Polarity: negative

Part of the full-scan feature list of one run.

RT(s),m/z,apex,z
506,135.904,7.1e0,-
506,125.936,1.7e1,-
506,118.996,1.0e1,-
506,130.893,5.1e0,-
507,102.950,3.9e1,-
507,134.899,1.3e1,-
507,144.927,2.7e1,-
507,146.938,2.7e1,-
507,263.872,9.1e0,-
509,144.923,2.8e1,-
509,178.980,1.3e1,-
509,112.987,1.0e1,-
509,129.939,4.1e0,-
509,110.953,5.1e0,-
510,125.877,9.1e0,-
510,145.931,2.6e1,-
510,173.873,2.0e1,-
510,101.939,1.2e1,-
510,183.015,1.1e1,-
510,118.927,1.1e1,-
511,187.850,1.2e1,-
512,511.243,9.1e0,-
512,217.857,1.3e1,-
512,352.852,9.1e0,-
513,183.019,1.1e1,-
513,469.784,8.1e0,-
514,162.984,1.7e1,-
517,171.928,9.5e0,-
517,272.789,7.1e0,-
517,174.874,1.5e1,-
517,199.860,1.0e1,-
517,188.863,6.0e0,-
518,101.935,1.3e1,-
518,165.908,6.6e0,-
518,169.880,4.2e0,-
519,100.936,3.2e1,-
519,155.862,5.1e0,-
520,118.933,1.2e1,-
520,112.983,5.7e0,-
521,162.982,2.0e1,-
521,103.922,2.0e1,-
521,125.882,5.4e0,-
522,146.942,2.2e1,-
522,129.932,7.1e0,-
522,114.936,1.8e1,-
522,110.952,5.1e0,-
523,235.929,9.1e0,-
523,125.873,7.5e0,-
523,190.871,5.1e0,-
524,174.878,1.4e1,-
524,160.917,8.1e0,-
525,183.017,1.4e1,-
526,104.928,4.1e0,-
526,117.930,3.0e1,-
527,112.991,7.2e0,-
527,142.949,6.1e0,-
527,195.914,6.1e0,-
528,217.860,1.0e1,-
528,165.909,6.1e0,-
528,134.894,1.1e1,-
528,127.943,6.3e0,-
529,112.986,1.0e1,-
529,128.929,5.1e0,-
530,178.984,1.6e1,-
530,198.871,9.1e0,-
530,143.989,5.1e0,-
530,135.907,4.1e0,-
531,206.977,3.4e1,-
532,145.932,2.5e1,-
532,447.133,2.4e1,-
532,137.012,3.9e1,-
532,287.779,4.1e0,-
533,187.853,1.5e1,-
533,172.865,1.2e1,-
533,101.939,1.6e1,-
533,110.950,6.1e0,-
534,162.983,1.5e1,-
535,100.935,4.1e1,-
535,118.992,9.1e0,-
535,127.939,7.1e0,-
535,134.896,1.4e1,-
535,199.846,8.3e0,-
536,135.897,6.5e0,-
536,134.988,1.5e1,-
537,676.021,1.8e1,-
537,187.982,6.1e0,-
538,137.009,3.3e1,-
538,824.240,1.7e1,-
538,123.909,4.1e0,-
538,577.125,4.1e0,-
538,102.950,3.6e1,-
538,447.131,1.3e1,-
538,645.047,8.7e0,-
539,655.942,5.1e0,-
539,647.020,3.9e1,-
539,206.975,2.7e1,-
539,190.928,1.4e1,-
539,118.995,8.9e0,-
540,173.873,1.7e1,-
541,556.003,2.2e1,-
541,145.926,1.7e1,-
541,501.134,1.8e1,-
541,114.936,1.6e1,-
541,112.988,1.2e1,-
541,677.025,9.1e0,-
541,378.775,8.1e0,-
541,156.950,4.4e0,-
542,547.087,7.1e0,-
542,154.943,9.3e0,-
544,101.936,1.6e1,-
545,221.155,4.1e1,-
545,151.921,5.1e0,-
545,102.949,3.8e1,-
545,352.855,8.0e0,-
546,145.932,2.6e1,-
546,143.989,8.1e0,-
546,528.087,2.1e1,-
546,678.016,1.2e1,-
546,143.994,5.1e0,-
547,162.982,1.5e1,-
547,118.935,1.4e1,-
547,101.941,1.4e1,-
547,629.032,6.1e0,-
547,438.098,1.4e1,-
547,237.112,1.1e1,-
548,178.983,1.6e1,-
548,378.784,7.1e0,-
548,486.101,7.1e0,-
548,216.861,7.1e0,-
548,630.003,6.1e0,-
548,134.989,1.6e1,-
549,101.935,1.3e1,-
550,147.891,8.1e0,-
551,162.986,1.6e1,-
551,103.919,1.4e1,-
551,532.088,1.4e1,-
551,676.034,1.2e1,-
551,631.018,8.1e0,-
551,144.926,4.4e1,-
551,368.975,2.0e1,-
551,125.874,7.1e0,-
551,143.991,6.1e0,-
552,117.931,3.4e1,-
552,294.191,6.1e0,-
552,529.091,5.1e0,-
552,531.089,5.9e1,-
553,173.875,1.7e1,-
553,154.940,9.0e0,-
553,118.992,1.2e1,-
554,511.081,1.9e1,-
554,187.981,9.8e0,-
554,216.866,9.1e0,-
555,218.863,1.6e1,-
555,178.979,1.5e1,-
555,235.936,7.1e0,-
556,134.895,1.0e1,-
556,176.865,5.2e0,-
556,160.919,5.1e0,-
556,127.929,8.1e0,-
556,794.940,5.1e0,-
557,146.940,2.2e1,-
557,676.012,1.2e1,-
557,678.004,9.1e0,-
557,511.093,2.5e1,-
557,368.980,1.5e1,-
558,206.975,3.0e1,-
558,162.984,1.9e1,-
558,144.927,3.7e1,-
558,556.006,2.0e1,-
558,173.938,8.1e0,-
558,618.075,8.1e0,-
559,502.099,1.5e1,-
559,293.173,2.0e1,-
559,134.989,1.6e1,-
559,154.944,7.0e0,-
560,528.096,2.0e1,1
560,134.896,1.2e1,-
560,236.105,3.9e1,-
560,145.933,2.3e1,-
561,117.928,2.5e1,-
561,147.895,5.7e0,-
561,144.923,3.7e1,-
561,135.903,9.1e0,-
561,217.856,8.7e0,-
562,154.935,8.1e0,-
562,113.933,6.1e0,-
563,368.972,1.7e1,-
563,101.939,1.1e1,-
563,171.934,7.9e0,-
564,134.987,1.4e1,-
565,114.939,1.6e1,-
566,438.097,1.3e1,-
566,168.987,7.6e0,-
566,647.330,6.1e0,-
566,125.931,2.9e1,-
566,134.896,8.3e0,-
567,118.994,9.1e0,-
568,368.980,4.7e1,1
569,221.155,2.1e1,-
569,188.859,5.6e0,-
